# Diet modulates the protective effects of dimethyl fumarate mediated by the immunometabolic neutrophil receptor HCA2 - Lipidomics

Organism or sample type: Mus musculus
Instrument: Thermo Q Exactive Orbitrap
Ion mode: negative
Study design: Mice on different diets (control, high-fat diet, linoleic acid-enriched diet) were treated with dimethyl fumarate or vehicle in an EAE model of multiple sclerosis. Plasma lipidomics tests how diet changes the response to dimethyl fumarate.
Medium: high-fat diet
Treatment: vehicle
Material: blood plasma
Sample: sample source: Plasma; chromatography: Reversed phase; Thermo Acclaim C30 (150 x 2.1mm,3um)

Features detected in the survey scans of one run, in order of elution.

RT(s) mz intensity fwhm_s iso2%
95 709.052 4.3e4 16 -
97 267.160 7.3e5 13 -
97 365.023 2.5e5 10 -
97 309.040 2.5e5 10 -
97 419.078 1.7e5 8 -
97 357.029 1.5e5 37 -
97 405.265 1.2e5 10 -
97 367.020 9.3e4 10 -
97 665.087 6.3e4 15 -
97 705.329 6.0e4 11 -
97 419.000 5.2e4 37 -
97 270.171 5.2e4 8 -
97 681.055 4.8e4 22 -
97 311.037 4.4e4 10 -
97 639.247 4.1e4 25 -
97 731.035 4.1e4 10 -
99 637.110 7.7e4 15 -
99 687.069 5.8e4 17 -
99 635.113 5.2e4 11 -
99 581.241 4.6e4 16 -
99 703.039 4.5e4 25 -
99 414.988 4.2e4 17 -
101 395.244 4.0e5 13 -
101 431.220 1.4e5 10 28
101 309.171 9.0e4 13 -
101 295.155 6.6e4 17 -
101 393.228 6.3e4 11 -
101 680.051 5.0e4 23 -
101 601.133 4.3e4 11 -
101 639.107 4.3e4 12 -
101 438.213 4.1e4 8 -
101 255.160 3.9e4 26 -
103 313.238 2.0e5 25 -
103 761.355 1.6e5 14 -
103 327.181 5.7e4 13 -
103 294.179 4.3e4 12 -
106 420.218 5.1e5 13 -
106 267.114 3.1e5 10 -
106 257.176 2.4e5 12 -
106 348.233 1.7e5 13 -
106 349.238 1.4e5 10 -
106 341.197 1.1e5 11 -
106 491.338 6.7e4 15 -
106 263.165 6.7e4 19 -
106 457.213 6.3e4 13 61
106 346.056 5.4e4 25 -
106 319.191 5.3e4 11 -
106 433.259 4.2e4 11 -
108 311.223 1.2e5 27 -
108 634.153 7.7e4 12 -
108 693.136 6.4e4 14 -
108 695.133 5.0e4 10 -
109 281.176 1.9e5 14 -
109 269.176 8.5e4 14 -
109 484.268 8.2e4 10 -
109 590.163 7.4e4 12 -
109 478.199 5.7e4 12 -
109 691.139 5.3e4 12 -
109 731.110 4.0e4 10 -
111 445.296 5.5e4 14 -
111 584.358 4.1e4 11 -
112 314.242 4.7e4 22 -
113 685.289 7.7e4 18 -
113 343.063 4.7e4 11 -
115 403.066 6.7e4 11 -
116 283.191 3.6e5 14 -
116 341.999 2.0e5 60 -
116 710.980 7.6e4 34 -
116 785.140 5.3e4 12 -
116 425.268 5.0e4 8 -
116 655.444 4.4e4 20 -
116 783.142 4.0e4 11 -
116 658.069 3.9e4 28 -
118 315.041 3.9e5 63 -
118 277.181 1.7e5 11 -
118 295.191 1.1e5 12 -
118 787.136 6.5e4 9 40
118 687.319 6.2e4 12 -
118 333.135 5.5e4 11 -
118 350.126 5.2e4 11 -
118 321.207 4.6e4 15 -
118 686.293 4.6e4 14 -
118 323.106 4.1e4 10 -
118 823.113 3.9e4 9 -
118 1015.320 3.9e4 8 -
120 377.162 5.7e4 11 -
122 297.153 5.8e5 12 5
123 377.270 7.0e4 9 -
123 485.328 4.0e4 12 -
124 309.207 1.1e5 21 -
124 485.069 1.1e5 14 -
127 357.229 4.1e4 12 -
129 610.316 5.3e4 15 -
129 547.957 3.8e4 24 -
132 315.254 1.8e5 10 -
132 586.315 1.1e5 14 -
132 526.294 5.2e4 9 -
132 434.973 4.1e4 23 -
133 309.174 7.8e5 12 -
133 285.207 1.3e5 12 -
